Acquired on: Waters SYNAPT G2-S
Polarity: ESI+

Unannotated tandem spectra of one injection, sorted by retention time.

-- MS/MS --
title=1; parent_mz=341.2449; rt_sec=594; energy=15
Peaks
• m/z=328.143, I=31
• m/z=315.177, I=48
• m/z=302.081, I=41
• m/z=296.158, I=48
• m/z=285.167, I=52
• m/z=284.145, I=35
• m/z=263.108, I=37
• m/z=236.252, I=44
• m/z=172.088, I=100
• m/z=145.079, I=35

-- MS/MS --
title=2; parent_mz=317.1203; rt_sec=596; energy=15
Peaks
• m/z=317.122, I=100
• m/z=288.229, I=10
• m/z=285.137, I=14
• m/z=277.212, I=15
• m/z=272.174, I=11
• m/z=203.092, I=18
• m/z=185.165, I=10
• m/z=145.084, I=9

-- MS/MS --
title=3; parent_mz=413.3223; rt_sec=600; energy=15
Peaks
• m/z=413.322, I=100
• m/z=399.380, I=2
• m/z=365.220, I=2
• m/z=285.788, I=2
• m/z=282.130, I=2
• m/z=245.864, I=3
• m/z=199.089, I=3
• m/z=151.036, I=2
• m/z=147.882, I=3
• m/z=119.085, I=2

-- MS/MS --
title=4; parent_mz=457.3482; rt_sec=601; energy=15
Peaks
• m/z=457.350, I=100
• m/z=430.522, I=7
• m/z=430.220, I=6
• m/z=422.876, I=5
• m/z=421.348, I=6
• m/z=384.136, I=6
• m/z=359.787, I=6
• m/z=346.241, I=4
• m/z=305.145, I=6
• m/z=184.884, I=5

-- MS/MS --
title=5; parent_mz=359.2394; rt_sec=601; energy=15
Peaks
• m/z=359.238, I=100
• m/z=329.730, I=5
• m/z=309.281, I=4
• m/z=308.090, I=13
• m/z=279.975, I=9
• m/z=268.297, I=4
• m/z=169.106, I=9
• m/z=168.895, I=4
• m/z=151.123, I=4
• m/z=107.087, I=7

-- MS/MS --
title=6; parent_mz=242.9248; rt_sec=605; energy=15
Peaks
• m/z=203.151, I=55
• m/z=203.131, I=95
• m/z=203.120, I=51
• m/z=197.112, I=66
• m/z=189.067, I=57
• m/z=187.125, I=75
• m/z=157.075, I=62
• m/z=124.089, I=85
• m/z=124.085, I=100
• m/z=123.092, I=53

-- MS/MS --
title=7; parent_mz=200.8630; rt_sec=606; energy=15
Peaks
• m/z=185.107, I=49
• m/z=175.121, I=77
• m/z=172.100, I=74
• m/z=146.125, I=74
• m/z=145.077, I=100
• m/z=131.087, I=35
• m/z=110.082, I=41
• m/z=109.077, I=37
• m/z=107.145, I=53
• m/z=107.084, I=40

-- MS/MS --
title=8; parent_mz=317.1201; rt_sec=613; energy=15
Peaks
• m/z=317.120, I=100
• m/z=294.245, I=21
• m/z=282.841, I=33
• m/z=272.077, I=20
• m/z=243.129, I=23
• m/z=217.063, I=19
• m/z=216.981, I=20
• m/z=172.112, I=32
• m/z=108.066, I=18
• m/z=105.032, I=46

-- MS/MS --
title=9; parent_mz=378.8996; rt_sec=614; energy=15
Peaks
• m/z=363.232, I=89
• m/z=319.933, I=54
• m/z=318.280, I=65
• m/z=310.091, I=68
• m/z=268.163, I=100
• m/z=195.105, I=49
• m/z=187.110, I=62
• m/z=185.887, I=65
• m/z=146.912, I=51
• m/z=133.024, I=73

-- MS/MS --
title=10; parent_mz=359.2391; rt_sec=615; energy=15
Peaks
• m/z=359.240, I=100
• m/z=298.176, I=5
• m/z=277.812, I=7
• m/z=276.194, I=5
• m/z=268.725, I=5
• m/z=224.090, I=7
• m/z=224.030, I=6
• m/z=186.227, I=7
• m/z=166.939, I=5
• m/z=135.065, I=6

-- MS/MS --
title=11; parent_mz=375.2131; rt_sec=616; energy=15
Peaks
• m/z=356.904, I=64
• m/z=341.307, I=68
• m/z=330.177, I=73
• m/z=316.263, I=59
• m/z=265.140, I=100
• m/z=214.100, I=64
• m/z=190.163, I=66
• m/z=185.970, I=55
• m/z=180.098, I=59
• m/z=160.061, I=66

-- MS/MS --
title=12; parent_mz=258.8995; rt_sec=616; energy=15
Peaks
• m/z=253.988, I=51
• m/z=246.084, I=93
• m/z=228.175, I=41
• m/z=214.134, I=44
• m/z=212.145, I=76
• m/z=200.145, I=100
• m/z=197.082, I=68
• m/z=135.072, I=39
• m/z=132.051, I=46
• m/z=117.057, I=88

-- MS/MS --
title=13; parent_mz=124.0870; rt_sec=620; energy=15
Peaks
• m/z=124.089, I=69
• m/z=119.132, I=46
• m/z=119.029, I=60
• m/z=119.009, I=43
• m/z=116.149, I=100
• m/z=115.113, I=94
• m/z=114.964, I=43
• m/z=108.124, I=43

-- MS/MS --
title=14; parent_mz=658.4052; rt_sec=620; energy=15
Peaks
• m/z=658.406, I=100
• m/z=628.408, I=10
• m/z=559.208, I=9
• m/z=513.854, I=10
• m/z=432.798, I=9
• m/z=342.317, I=10
• m/z=308.831, I=9
• m/z=275.248, I=11
• m/z=192.020, I=10
• m/z=186.079, I=11

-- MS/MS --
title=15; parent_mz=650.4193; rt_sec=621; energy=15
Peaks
• m/z=650.420, I=100
• m/z=606.902, I=10
• m/z=545.405, I=11
• m/z=539.133, I=10
• m/z=414.798, I=12
• m/z=371.447, I=10
• m/z=337.172, I=11
• m/z=279.069, I=13
• m/z=233.000, I=11
• m/z=226.951, I=10

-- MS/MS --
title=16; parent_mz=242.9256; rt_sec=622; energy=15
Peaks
• m/z=227.116, I=53
• m/z=208.086, I=53
• m/z=200.063, I=100
• m/z=186.069, I=68
• m/z=162.101, I=95
• m/z=148.087, I=47
• m/z=143.061, I=53
• m/z=124.086, I=55
• m/z=117.101, I=68
• m/z=108.082, I=76

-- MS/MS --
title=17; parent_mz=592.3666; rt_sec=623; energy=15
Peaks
• m/z=592.363, I=100
• m/z=496.551, I=33
• m/z=490.907, I=72
• m/z=471.861, I=32
• m/z=425.362, I=36
• m/z=357.881, I=35
• m/z=282.258, I=30
• m/z=201.784, I=31
• m/z=159.953, I=30
• m/z=148.827, I=41

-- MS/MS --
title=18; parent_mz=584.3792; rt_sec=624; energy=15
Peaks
• m/z=584.380, I=100
• m/z=584.372, I=53
• m/z=484.705, I=25
• m/z=449.057, I=21
• m/z=437.306, I=30
• m/z=302.207, I=20
• m/z=248.061, I=28
• m/z=216.837, I=22
• m/z=202.916, I=20
• m/z=109.894, I=38

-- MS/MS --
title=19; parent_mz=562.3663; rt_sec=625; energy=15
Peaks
• m/z=562.370, I=65
• m/z=562.362, I=63
• m/z=541.494, I=41
• m/z=503.995, I=100
• m/z=491.176, I=68
• m/z=277.796, I=36
• m/z=238.028, I=44
• m/z=212.910, I=87
• m/z=207.006, I=38
• m/z=122.925, I=36

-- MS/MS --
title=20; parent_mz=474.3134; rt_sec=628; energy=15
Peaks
• m/z=474.315, I=100
• m/z=474.307, I=33
• m/z=317.806, I=17
• m/z=303.145, I=13
• m/z=291.039, I=17
• m/z=224.026, I=26
• m/z=194.959, I=16
• m/z=161.891, I=16
• m/z=158.033, I=28
• m/z=126.994, I=30

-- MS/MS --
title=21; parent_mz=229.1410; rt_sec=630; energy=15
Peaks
• m/z=214.101, I=51
• m/z=212.103, I=34
• m/z=204.080, I=38
• m/z=200.106, I=37
• m/z=197.125, I=37
• m/z=195.084, I=34
• m/z=160.080, I=46
• m/z=148.087, I=100
• m/z=142.080, I=95
• m/z=117.056, I=32

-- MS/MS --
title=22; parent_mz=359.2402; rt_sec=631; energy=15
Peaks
• m/z=359.240, I=100
• m/z=346.018, I=9
• m/z=335.204, I=12
• m/z=314.314, I=10
• m/z=253.112, I=9
• m/z=169.082, I=9
• m/z=152.000, I=8
• m/z=147.884, I=10
• m/z=142.030, I=11
• m/z=122.147, I=10

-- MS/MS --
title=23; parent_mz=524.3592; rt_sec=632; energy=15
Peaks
• m/z=524.360, I=100
• m/z=520.836, I=9
• m/z=491.009, I=11
• m/z=468.233, I=12
• m/z=465.234, I=9
• m/z=370.448, I=7
• m/z=252.852, I=6
• m/z=241.921, I=7
• m/z=208.148, I=7
• m/z=202.995, I=6

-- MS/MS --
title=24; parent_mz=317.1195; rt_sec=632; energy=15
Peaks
• m/z=317.120, I=100
• m/z=272.946, I=41
• m/z=263.076, I=28
• m/z=261.708, I=56
• m/z=260.196, I=27
• m/z=225.825, I=36
• m/z=216.143, I=29
• m/z=209.103, I=67
• m/z=114.068, I=60
• m/z=111.047, I=32

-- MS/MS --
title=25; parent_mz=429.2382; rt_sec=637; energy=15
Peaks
• m/z=311.764, I=17
• m/z=311.294, I=100
• m/z=296.136, I=14
• m/z=260.858, I=20
• m/z=232.817, I=20
• m/z=227.068, I=14
• m/z=226.953, I=18
• m/z=225.029, I=24
• m/z=207.175, I=50
• m/z=106.953, I=26

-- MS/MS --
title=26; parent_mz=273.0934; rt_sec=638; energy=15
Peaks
• m/z=233.239, I=76
• m/z=197.105, I=100
• m/z=184.109, I=56
• m/z=182.095, I=62
• m/z=170.941, I=68
• m/z=163.145, I=59
• m/z=160.094, I=79
• m/z=136.059, I=52
• m/z=132.085, I=74
• m/z=119.072, I=76

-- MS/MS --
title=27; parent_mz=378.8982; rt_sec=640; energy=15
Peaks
• m/z=354.747, I=80
• m/z=340.355, I=49
• m/z=332.961, I=49
• m/z=332.142, I=49
• m/z=290.086, I=83
• m/z=282.108, I=86
• m/z=250.731, I=49
• m/z=199.876, I=100
• m/z=162.112, I=63
• m/z=122.914, I=80

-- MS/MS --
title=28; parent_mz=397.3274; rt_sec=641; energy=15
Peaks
• m/z=362.430, I=37
• m/z=311.012, I=48
• m/z=310.020, I=39
• m/z=281.858, I=43
• m/z=253.739, I=50
• m/z=252.866, I=100
• m/z=238.122, I=39
• m/z=186.114, I=39
• m/z=183.182, I=54
• m/z=160.101, I=43

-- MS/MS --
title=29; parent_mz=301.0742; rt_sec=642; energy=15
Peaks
• m/z=286.219, I=100
• m/z=252.956, I=61
• m/z=234.899, I=41
• m/z=216.074, I=43
• m/z=185.107, I=43
• m/z=177.137, I=36
• m/z=147.102, I=34
• m/z=147.069, I=34
• m/z=120.082, I=32

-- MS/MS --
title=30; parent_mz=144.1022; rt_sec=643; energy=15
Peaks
• m/z=144.100, I=100
• m/z=133.085, I=36
• m/z=115.053, I=27
• m/z=103.957, I=61
• m/z=101.051, I=29

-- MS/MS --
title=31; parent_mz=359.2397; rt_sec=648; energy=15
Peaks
• m/z=359.239, I=100
• m/z=351.996, I=8
• m/z=348.778, I=7
• m/z=332.670, I=10
• m/z=330.389, I=7
• m/z=300.257, I=16
• m/z=285.322, I=8
• m/z=199.125, I=7
• m/z=133.017, I=6
• m/z=127.842, I=7

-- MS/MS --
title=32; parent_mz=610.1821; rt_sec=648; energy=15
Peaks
• m/z=400.986, I=26
• m/z=384.956, I=17
• m/z=357.070, I=17
• m/z=356.071, I=45
• m/z=355.070, I=100
• m/z=281.052, I=76
• m/z=268.003, I=17
• m/z=266.999, I=95
• m/z=221.084, I=74
• m/z=147.067, I=18

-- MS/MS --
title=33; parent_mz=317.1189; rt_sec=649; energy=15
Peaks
• m/z=317.121, I=100
• m/z=277.061, I=15
• m/z=257.215, I=18
• m/z=253.140, I=13
• m/z=237.977, I=15
• m/z=234.129, I=17
• m/z=210.142, I=20
• m/z=152.946, I=16
• m/z=149.098, I=18
• m/z=145.088, I=14

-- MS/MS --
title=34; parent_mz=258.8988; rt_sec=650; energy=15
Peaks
• m/z=221.109, I=97
• m/z=217.862, I=100
• m/z=217.169, I=56
• m/z=200.115, I=50
• m/z=169.080, I=55
• m/z=157.067, I=47
• m/z=133.075, I=53
• m/z=132.058, I=69
• m/z=124.085, I=81
• m/z=102.908, I=94

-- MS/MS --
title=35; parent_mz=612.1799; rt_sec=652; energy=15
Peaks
• m/z=358.064, I=51
• m/z=357.066, I=96
• m/z=356.072, I=83
• m/z=355.069, I=82
• m/z=283.044, I=42
• m/z=282.049, I=57
• m/z=266.998, I=100
• m/z=223.080, I=70
• m/z=222.085, I=42
• m/z=221.082, I=75

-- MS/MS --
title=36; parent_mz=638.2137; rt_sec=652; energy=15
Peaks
• m/z=621.334, I=57
• m/z=612.768, I=62
• m/z=604.411, I=77
• m/z=603.799, I=85
• m/z=566.214, I=62
• m/z=540.969, I=100
• m/z=525.980, I=79
• m/z=488.277, I=55
• m/z=290.942, I=53
• m/z=114.896, I=75

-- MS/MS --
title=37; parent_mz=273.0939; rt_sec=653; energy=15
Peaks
• m/z=273.094, I=48
• m/z=260.121, I=100
• m/z=241.877, I=25
• m/z=216.142, I=24
• m/z=190.133, I=37
• m/z=180.081, I=29
• m/z=176.111, I=25
• m/z=174.075, I=59
• m/z=163.109, I=35
• m/z=136.092, I=40

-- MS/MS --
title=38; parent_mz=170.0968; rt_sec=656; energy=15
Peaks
• m/z=170.099, I=100
• m/z=167.968, I=27
• m/z=158.150, I=31
• m/z=145.070, I=29
• m/z=144.083, I=71
• m/z=134.855, I=23
• m/z=132.964, I=28
• m/z=128.836, I=29
• m/z=128.063, I=18
• m/z=120.001, I=29

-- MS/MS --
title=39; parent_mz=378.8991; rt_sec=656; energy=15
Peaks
• m/z=376.421, I=42
• m/z=374.120, I=100
• m/z=349.428, I=46
• m/z=314.117, I=49
• m/z=313.673, I=37
• m/z=288.189, I=35
• m/z=267.972, I=32
• m/z=236.036, I=89
• m/z=226.116, I=60
• m/z=187.089, I=49

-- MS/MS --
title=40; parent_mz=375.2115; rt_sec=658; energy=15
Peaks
• m/z=326.375, I=42
• m/z=311.120, I=72
• m/z=261.160, I=92
• m/z=255.231, I=56
• m/z=251.124, I=53
• m/z=246.821, I=58
• m/z=242.744, I=100
• m/z=182.056, I=44
• m/z=174.015, I=50
• m/z=133.101, I=100

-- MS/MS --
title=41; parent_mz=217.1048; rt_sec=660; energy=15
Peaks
• m/z=203.104, I=44
• m/z=190.887, I=46
• m/z=180.101, I=47
• m/z=176.098, I=68
• m/z=174.107, I=39
• m/z=159.091, I=58
• m/z=158.097, I=100
• m/z=149.096, I=45
• m/z=136.087, I=32
• m/z=107.060, I=39

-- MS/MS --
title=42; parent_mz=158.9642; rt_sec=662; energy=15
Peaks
• m/z=157.091, I=59
• m/z=146.090, I=66
• m/z=146.082, I=55
• m/z=144.945, I=69
• m/z=122.072, I=100

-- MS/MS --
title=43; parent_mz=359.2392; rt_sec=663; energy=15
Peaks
• m/z=359.241, I=100
• m/z=350.249, I=10
• m/z=318.091, I=11
• m/z=305.916, I=10
• m/z=233.112, I=12
• m/z=204.792, I=10
• m/z=197.027, I=14
• m/z=196.051, I=17
• m/z=143.183, I=11
• m/z=117.891, I=10

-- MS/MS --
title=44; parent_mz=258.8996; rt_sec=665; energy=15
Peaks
• m/z=245.103, I=38
• m/z=219.173, I=100
• m/z=215.113, I=48
• m/z=204.118, I=44
• m/z=204.112, I=35
• m/z=164.116, I=62
• m/z=147.093, I=35
• m/z=117.058, I=62
• m/z=109.007, I=35

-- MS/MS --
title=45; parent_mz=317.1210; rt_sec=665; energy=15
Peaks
• m/z=234.149, I=72
• m/z=232.280, I=100
• m/z=231.103, I=55
• m/z=178.122, I=55
• m/z=172.112, I=59
• m/z=159.117, I=72
• m/z=147.096, I=78
• m/z=105.068, I=100

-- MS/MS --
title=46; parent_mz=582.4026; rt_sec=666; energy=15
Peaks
• m/z=582.403, I=46
• m/z=574.258, I=27
• m/z=548.614, I=34
• m/z=455.243, I=100
• m/z=406.218, I=61
• m/z=380.925, I=38
• m/z=266.873, I=55
• m/z=226.944, I=45
• m/z=174.939, I=64
• m/z=106.950, I=25

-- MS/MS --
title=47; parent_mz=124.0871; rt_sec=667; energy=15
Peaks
• m/z=124.088, I=100
• m/z=120.040, I=18
• m/z=118.003, I=17
• m/z=114.129, I=19
• m/z=113.996, I=38
• m/z=107.123, I=18
• m/z=101.862, I=23

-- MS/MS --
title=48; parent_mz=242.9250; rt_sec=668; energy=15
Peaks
• m/z=215.991, I=49
• m/z=198.108, I=66
• m/z=175.135, I=49
• m/z=174.996, I=68
• m/z=171.106, I=51
• m/z=134.058, I=53
• m/z=133.086, I=74
• m/z=124.088, I=70
• m/z=117.156, I=66
• m/z=100.114, I=100

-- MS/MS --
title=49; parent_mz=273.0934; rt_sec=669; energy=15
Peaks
• m/z=273.091, I=50
• m/z=257.128, I=58
• m/z=243.117, I=83
• m/z=180.079, I=89
• m/z=179.107, I=44
• m/z=167.075, I=89
• m/z=161.116, I=100
• m/z=148.086, I=42
• m/z=139.068, I=89
• m/z=107.059, I=53

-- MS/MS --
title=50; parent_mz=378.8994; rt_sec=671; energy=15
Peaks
• m/z=321.768, I=64
• m/z=320.179, I=55
• m/z=266.903, I=55
• m/z=239.845, I=55
• m/z=210.209, I=87
• m/z=198.788, I=100
• m/z=198.120, I=68
• m/z=186.101, I=74
• m/z=167.143, I=51
• m/z=116.138, I=60

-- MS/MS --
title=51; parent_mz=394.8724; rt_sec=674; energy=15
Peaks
• m/z=244.204, I=100
• m/z=200.861, I=61
• m/z=130.067, I=58

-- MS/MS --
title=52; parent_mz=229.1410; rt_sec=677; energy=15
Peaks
• m/z=196.082, I=44
• m/z=189.047, I=62
• m/z=177.097, I=59
• m/z=174.130, I=85
• m/z=169.050, I=94
• m/z=161.094, I=44
• m/z=132.171, I=97
• m/z=130.067, I=100
• m/z=119.060, I=62
• m/z=108.045, I=79

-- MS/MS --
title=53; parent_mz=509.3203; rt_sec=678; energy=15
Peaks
• m/z=456.146, I=73
• m/z=450.382, I=45
• m/z=425.303, I=100
• m/z=401.136, I=60
• m/z=362.831, I=52
• m/z=335.976, I=48
• m/z=311.683, I=77
• m/z=256.855, I=35
• m/z=224.027, I=75
• m/z=112.899, I=38

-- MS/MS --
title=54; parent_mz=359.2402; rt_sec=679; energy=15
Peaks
• m/z=359.243, I=100
• m/z=359.235, I=30
• m/z=333.064, I=26
• m/z=310.777, I=24
• m/z=297.318, I=38
• m/z=275.216, I=26
• m/z=269.712, I=31
• m/z=243.153, I=24
• m/z=208.951, I=25
• m/z=161.845, I=31

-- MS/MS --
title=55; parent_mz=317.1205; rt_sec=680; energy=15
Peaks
• m/z=317.119, I=71
• m/z=303.040, I=70
• m/z=299.706, I=50
• m/z=258.265, I=70
• m/z=223.756, I=70
• m/z=219.196, I=46
• m/z=164.954, I=64
• m/z=159.093, I=66
• m/z=151.098, I=100
• m/z=137.109, I=64

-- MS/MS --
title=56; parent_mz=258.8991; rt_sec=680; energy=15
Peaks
• m/z=243.160, I=100
• m/z=243.122, I=49
• m/z=229.143, I=63
• m/z=219.076, I=51
• m/z=218.132, I=98
• m/z=190.064, I=49
• m/z=150.075, I=71
• m/z=131.060, I=80
• m/z=130.066, I=49
• m/z=109.076, I=69

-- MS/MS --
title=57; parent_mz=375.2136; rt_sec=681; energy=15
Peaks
• m/z=375.212, I=88
• m/z=333.222, I=62
• m/z=330.110, I=71
• m/z=319.668, I=59
• m/z=319.214, I=79
• m/z=271.131, I=47
• m/z=224.034, I=50
• m/z=210.132, I=44
• m/z=128.993, I=100

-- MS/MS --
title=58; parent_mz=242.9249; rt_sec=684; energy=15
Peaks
• m/z=233.158, I=53
• m/z=186.077, I=73
• m/z=185.073, I=100
• m/z=167.928, I=55
• m/z=151.904, I=53
• m/z=140.047, I=55
• m/z=135.052, I=55
• m/z=123.079, I=51
• m/z=119.073, I=63
• m/z=100.074, I=57

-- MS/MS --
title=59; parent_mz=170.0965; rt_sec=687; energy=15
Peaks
• m/z=157.072, I=67
• m/z=154.155, I=56
• m/z=152.063, I=51
• m/z=144.083, I=100
• m/z=136.111, I=63
• m/z=134.090, I=54
• m/z=130.066, I=67
• m/z=116.992, I=54
• m/z=109.076, I=70
• m/z=105.043, I=62

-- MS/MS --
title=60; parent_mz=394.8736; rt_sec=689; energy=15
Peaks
• m/z=385.701, I=84
• m/z=377.257, I=41
• m/z=358.152, I=59
• m/z=284.017, I=70
• m/z=247.091, I=100
• m/z=190.159, I=41
• m/z=178.969, I=73

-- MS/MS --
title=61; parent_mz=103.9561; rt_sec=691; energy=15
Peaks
• m/z=100.094, I=100

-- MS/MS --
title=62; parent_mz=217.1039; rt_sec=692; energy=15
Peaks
• m/z=177.110, I=58
• m/z=175.089, I=100
• m/z=173.082, I=58
• m/z=161.111, I=58
• m/z=160.102, I=73
• m/z=150.103, I=52
• m/z=136.112, I=55
• m/z=132.082, I=64
• m/z=131.073, I=53
• m/z=109.076, I=100

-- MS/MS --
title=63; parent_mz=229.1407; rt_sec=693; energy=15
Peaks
• m/z=187.098, I=52
• m/z=183.105, I=38
• m/z=171.089, I=42
• m/z=161.088, I=46
• m/z=160.086, I=64
• m/z=145.075, I=100
• m/z=142.055, I=40
• m/z=134.069, I=30
• m/z=132.066, I=30
• m/z=127.053, I=68

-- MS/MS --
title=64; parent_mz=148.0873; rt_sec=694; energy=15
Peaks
• m/z=136.102, I=46
• m/z=135.107, I=25
• m/z=134.095, I=46
• m/z=132.079, I=100
• m/z=132.059, I=38
• m/z=120.078, I=43
• m/z=114.092, I=27
• m/z=107.075, I=36
• m/z=105.953, I=24

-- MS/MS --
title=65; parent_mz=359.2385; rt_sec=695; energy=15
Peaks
• m/z=359.237, I=100
• m/z=348.346, I=26
• m/z=342.757, I=16
• m/z=332.941, I=13
• m/z=311.228, I=11
• m/z=298.867, I=12
• m/z=290.030, I=14
• m/z=196.150, I=11
• m/z=181.203, I=14
• m/z=147.833, I=12

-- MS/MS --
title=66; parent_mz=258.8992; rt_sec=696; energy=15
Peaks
• m/z=242.854, I=81
• m/z=212.126, I=70
• m/z=160.092, I=100
• m/z=159.108, I=75
• m/z=154.028, I=93
• m/z=152.118, I=93
• m/z=142.058, I=70
• m/z=130.952, I=74
• m/z=128.060, I=70
• m/z=124.086, I=74

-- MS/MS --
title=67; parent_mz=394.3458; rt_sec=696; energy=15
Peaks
• m/z=394.348, I=100
• m/z=394.341, I=43
• m/z=374.295, I=23
• m/z=355.147, I=26
• m/z=315.669, I=22
• m/z=308.666, I=31
• m/z=187.796, I=34
• m/z=176.090, I=27
• m/z=130.064, I=22
• m/z=106.065, I=22

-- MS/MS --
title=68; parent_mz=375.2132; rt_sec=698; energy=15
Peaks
• m/z=375.214, I=100
• m/z=362.099, I=41
• m/z=304.115, I=31
• m/z=229.107, I=48
• m/z=190.012, I=36
• m/z=176.066, I=31
• m/z=175.122, I=23
• m/z=168.064, I=46

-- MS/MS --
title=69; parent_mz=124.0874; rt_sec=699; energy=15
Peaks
• m/z=124.085, I=100
• m/z=115.138, I=19
• m/z=107.060, I=22
• m/z=106.985, I=34
• m/z=106.146, I=28
• m/z=102.008, I=34

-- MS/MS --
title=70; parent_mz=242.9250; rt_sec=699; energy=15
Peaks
• m/z=228.138, I=100
• m/z=205.120, I=54
• m/z=201.112, I=49
• m/z=200.118, I=53
• m/z=180.080, I=49
• m/z=165.068, I=46
• m/z=148.107, I=65
• m/z=145.080, I=72
• m/z=124.087, I=57
• m/z=106.064, I=53

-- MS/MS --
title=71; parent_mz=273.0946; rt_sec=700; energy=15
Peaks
• m/z=273.096, I=86
• m/z=248.942, I=100
• m/z=204.111, I=49
• m/z=191.105, I=46
• m/z=181.088, I=51
• m/z=180.083, I=42
• m/z=172.093, I=37
• m/z=158.950, I=37
• m/z=130.065, I=60
• m/z=108.080, I=67

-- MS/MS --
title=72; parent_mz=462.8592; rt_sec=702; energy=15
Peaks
• m/z=398.230, I=62
• m/z=287.052, I=31
• m/z=258.991, I=38
• m/z=242.282, I=78
• m/z=123.924, I=60
• m/z=122.924, I=100

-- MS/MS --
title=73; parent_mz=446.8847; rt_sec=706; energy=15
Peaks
• m/z=412.818, I=46
• m/z=404.993, I=46
• m/z=402.216, I=100
• m/z=367.718, I=37
• m/z=339.173, I=41
• m/z=328.760, I=46
• m/z=283.803, I=63
• m/z=178.974, I=46
• m/z=174.937, I=78
• m/z=120.088, I=59

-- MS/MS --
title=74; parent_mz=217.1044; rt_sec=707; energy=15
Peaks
• m/z=208.966, I=100
• m/z=203.144, I=64
• m/z=198.031, I=75
• m/z=190.980, I=73
• m/z=190.138, I=80
• m/z=176.134, I=82
• m/z=128.051, I=77
• m/z=118.067, I=93
• m/z=116.933, I=77
• m/z=116.048, I=75

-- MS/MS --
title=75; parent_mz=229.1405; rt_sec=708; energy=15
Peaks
• m/z=229.142, I=87
• m/z=212.239, I=54
• m/z=177.067, I=61
• m/z=173.139, I=57
• m/z=135.104, I=59
• m/z=133.067, I=48
• m/z=132.080, I=100
• m/z=132.067, I=87
• m/z=130.064, I=70
• m/z=124.087, I=50

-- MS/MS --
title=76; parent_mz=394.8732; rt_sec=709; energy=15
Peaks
• m/z=357.143, I=51
• m/z=351.798, I=72
• m/z=341.243, I=40
• m/z=311.811, I=53
• m/z=303.231, I=42
• m/z=210.128, I=84
• m/z=193.146, I=35
• m/z=192.052, I=51
• m/z=142.079, I=63
• m/z=123.118, I=100

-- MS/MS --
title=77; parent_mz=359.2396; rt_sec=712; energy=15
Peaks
• m/z=359.238, I=100
• m/z=349.917, I=9
• m/z=348.339, I=5
• m/z=303.134, I=6
• m/z=272.049, I=6
• m/z=271.149, I=5
• m/z=241.217, I=5
• m/z=163.019, I=4
• m/z=160.086, I=5
• m/z=133.119, I=5

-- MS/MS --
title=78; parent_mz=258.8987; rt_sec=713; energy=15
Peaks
• m/z=219.118, I=44
• m/z=215.116, I=51
• m/z=206.092, I=34
• m/z=202.118, I=18
• m/z=199.124, I=31
• m/z=161.108, I=100
• m/z=145.077, I=30
• m/z=132.053, I=31
• m/z=120.082, I=35

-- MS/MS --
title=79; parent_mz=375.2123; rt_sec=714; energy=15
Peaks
• m/z=352.830, I=100
• m/z=331.155, I=40
• m/z=328.238, I=43
• m/z=315.193, I=32
• m/z=305.112, I=45
• m/z=293.183, I=40
• m/z=255.992, I=51
• m/z=255.237, I=36
• m/z=254.139, I=36
• m/z=178.079, I=36

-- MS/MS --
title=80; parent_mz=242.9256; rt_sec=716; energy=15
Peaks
• m/z=227.122, I=66
• m/z=224.161, I=53
• m/z=212.203, I=100
• m/z=203.162, I=62
• m/z=185.080, I=49
• m/z=162.105, I=40
• m/z=161.086, I=43
• m/z=147.090, I=89
• m/z=142.067, I=49
• m/z=123.093, I=44

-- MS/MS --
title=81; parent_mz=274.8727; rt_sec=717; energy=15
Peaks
• m/z=240.739, I=34
• m/z=216.175, I=38
• m/z=214.961, I=35
• m/z=204.977, I=58
• m/z=201.049, I=100
• m/z=188.143, I=49
• m/z=181.082, I=46
• m/z=173.055, I=69
• m/z=161.084, I=39
• m/z=152.140, I=44

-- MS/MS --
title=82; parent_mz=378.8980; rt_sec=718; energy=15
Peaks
• m/z=347.970, I=73
• m/z=278.166, I=56
• m/z=237.136, I=57
• m/z=230.853, I=48
• m/z=226.186, I=100
• m/z=222.120, I=53
• m/z=220.798, I=55
• m/z=210.761, I=61
• m/z=188.149, I=52
• m/z=142.926, I=53

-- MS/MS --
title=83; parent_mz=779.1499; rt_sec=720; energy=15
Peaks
• m/z=779.156, I=100
• m/z=779.139, I=84
• m/z=560.496, I=57
• m/z=492.957, I=33
• m/z=394.870, I=27
• m/z=359.192, I=32
• m/z=355.138, I=23
• m/z=189.859, I=30
• m/z=149.992, I=28
• m/z=122.925, I=37

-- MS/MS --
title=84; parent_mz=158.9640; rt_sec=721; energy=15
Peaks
• m/z=145.073, I=31
• m/z=144.079, I=37
• m/z=143.073, I=69
• m/z=132.078, I=65
• m/z=127.053, I=31
• m/z=121.074, I=35
• m/z=116.063, I=35
• m/z=115.055, I=39
• m/z=108.056, I=31
• m/z=106.051, I=100

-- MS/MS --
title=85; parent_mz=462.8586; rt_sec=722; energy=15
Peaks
• m/z=407.311, I=47
• m/z=291.162, I=100
• m/z=263.023, I=100
• m/z=200.863, I=41
• m/z=191.026, I=65
• m/z=188.995, I=68
• m/z=122.924, I=76
• m/z=114.893, I=97
• m/z=106.952, I=47

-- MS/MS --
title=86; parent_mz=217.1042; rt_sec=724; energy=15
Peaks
• m/z=202.142, I=63
• m/z=202.122, I=70
• m/z=201.115, I=57
• m/z=189.125, I=57
• m/z=186.105, I=72
• m/z=176.115, I=100
• m/z=161.077, I=59
• m/z=151.097, I=57
• m/z=136.082, I=63
• m/z=135.104, I=70

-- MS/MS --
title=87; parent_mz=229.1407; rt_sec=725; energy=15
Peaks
• m/z=214.116, I=60
• m/z=206.171, I=51
• m/z=201.042, I=51
• m/z=188.115, I=91
• m/z=184.113, I=49
• m/z=174.089, I=60
• m/z=156.083, I=60
• m/z=145.072, I=53
• m/z=133.041, I=66
• m/z=102.034, I=100

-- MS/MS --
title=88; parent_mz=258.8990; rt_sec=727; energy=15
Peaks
• m/z=252.814, I=45
• m/z=238.796, I=62
• m/z=221.777, I=100
• m/z=217.026, I=49
• m/z=176.838, I=58
• m/z=174.124, I=63
• m/z=162.983, I=55
• m/z=154.824, I=41
• m/z=105.068, I=39
• m/z=102.881, I=42

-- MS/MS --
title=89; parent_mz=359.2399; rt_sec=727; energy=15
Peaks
• m/z=359.245, I=100
• m/z=359.235, I=86
• m/z=333.154, I=15
• m/z=328.016, I=13
• m/z=309.907, I=10
• m/z=256.869, I=9
• m/z=166.986, I=14
• m/z=160.058, I=9
• m/z=158.030, I=14
• m/z=137.167, I=14

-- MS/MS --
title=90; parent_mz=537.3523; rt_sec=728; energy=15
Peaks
• m/z=420.188, I=58
• m/z=404.111, I=78
• m/z=403.164, I=75
• m/z=373.070, I=83
• m/z=342.024, I=58
• m/z=283.047, I=100
• m/z=282.053, I=92
• m/z=266.919, I=86
• m/z=191.002, I=64
• m/z=124.106, I=75

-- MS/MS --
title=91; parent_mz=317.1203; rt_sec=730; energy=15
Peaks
• m/z=317.122, I=100
• m/z=274.230, I=63
• m/z=249.026, I=65
• m/z=245.014, I=63
• m/z=223.127, I=51
• m/z=184.982, I=65
• m/z=155.083, I=49
• m/z=144.048, I=65
• m/z=138.129, I=60
• m/z=108.082, I=53

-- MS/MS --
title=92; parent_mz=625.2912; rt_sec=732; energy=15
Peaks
• m/z=625.300, I=100
• m/z=601.325, I=61
• m/z=601.002, I=61
• m/z=539.553, I=69
• m/z=438.727, I=64
• m/z=412.047, I=55
• m/z=354.160, I=55
• m/z=303.279, I=83
• m/z=257.131, I=72
• m/z=218.837, I=56

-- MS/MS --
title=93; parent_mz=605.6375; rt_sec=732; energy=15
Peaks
• m/z=585.635, I=100
• m/z=585.302, I=69
• m/z=581.006, I=61
• m/z=574.720, I=35
• m/z=471.330, I=38
• m/z=418.800, I=33
• m/z=394.313, I=43
• m/z=392.737, I=54
• m/z=377.212, I=42
• m/z=205.848, I=34

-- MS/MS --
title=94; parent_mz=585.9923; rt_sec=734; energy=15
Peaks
• m/z=578.044, I=95
• m/z=539.118, I=100
• m/z=536.994, I=75
• m/z=511.223, I=75
• m/z=490.123, I=75
• m/z=424.254, I=60
• m/z=225.282, I=55
• m/z=210.937, I=68
• m/z=162.994, I=82
• m/z=158.924, I=68

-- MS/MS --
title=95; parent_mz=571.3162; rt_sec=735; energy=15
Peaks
• m/z=559.577, I=68
• m/z=452.802, I=69
• m/z=445.330, I=77
• m/z=435.672, I=66
• m/z=404.874, I=68
• m/z=365.240, I=75
• m/z=348.991, I=100
• m/z=315.775, I=65
• m/z=297.883, I=77
• m/z=174.147, I=66

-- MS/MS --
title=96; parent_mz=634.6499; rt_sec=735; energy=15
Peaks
• m/z=610.020, I=57
• m/z=607.333, I=77
• m/z=605.991, I=73
• m/z=591.983, I=100
• m/z=498.216, I=70
• m/z=459.232, I=52
• m/z=399.369, I=52
• m/z=383.898, I=58
• m/z=362.082, I=50
• m/z=302.080, I=57

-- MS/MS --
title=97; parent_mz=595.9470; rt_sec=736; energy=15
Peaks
• m/z=566.666, I=51
• m/z=495.254, I=100
• m/z=485.238, I=64
• m/z=476.853, I=72
• m/z=451.238, I=52
• m/z=256.976, I=77
• m/z=241.181, I=56
• m/z=183.030, I=56
• m/z=131.087, I=66
• m/z=107.955, I=48

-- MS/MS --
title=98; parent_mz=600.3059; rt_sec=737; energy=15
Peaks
• m/z=600.305, I=67
• m/z=598.307, I=59
• m/z=577.747, I=44
• m/z=577.536, I=100
• m/z=576.799, I=40
• m/z=557.939, I=74
• m/z=557.319, I=44
• m/z=334.013, I=63
• m/z=257.015, I=38
• m/z=174.939, I=58

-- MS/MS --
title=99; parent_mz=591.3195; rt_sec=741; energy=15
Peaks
• m/z=587.742, I=41
• m/z=566.336, I=100
• m/z=565.990, I=36
• m/z=499.853, I=36
• m/z=499.740, I=40
• m/z=477.878, I=38
• m/z=454.068, I=40
• m/z=382.290, I=51
• m/z=254.922, I=90
• m/z=111.037, I=37

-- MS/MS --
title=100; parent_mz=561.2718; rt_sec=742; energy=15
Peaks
• m/z=537.281, I=64
• m/z=536.984, I=100
• m/z=524.000, I=100
• m/z=523.762, I=55
• m/z=405.065, I=43
• m/z=395.322, I=59
• m/z=344.097, I=40
• m/z=283.222, I=45
• m/z=139.913, I=69
• m/z=122.926, I=72
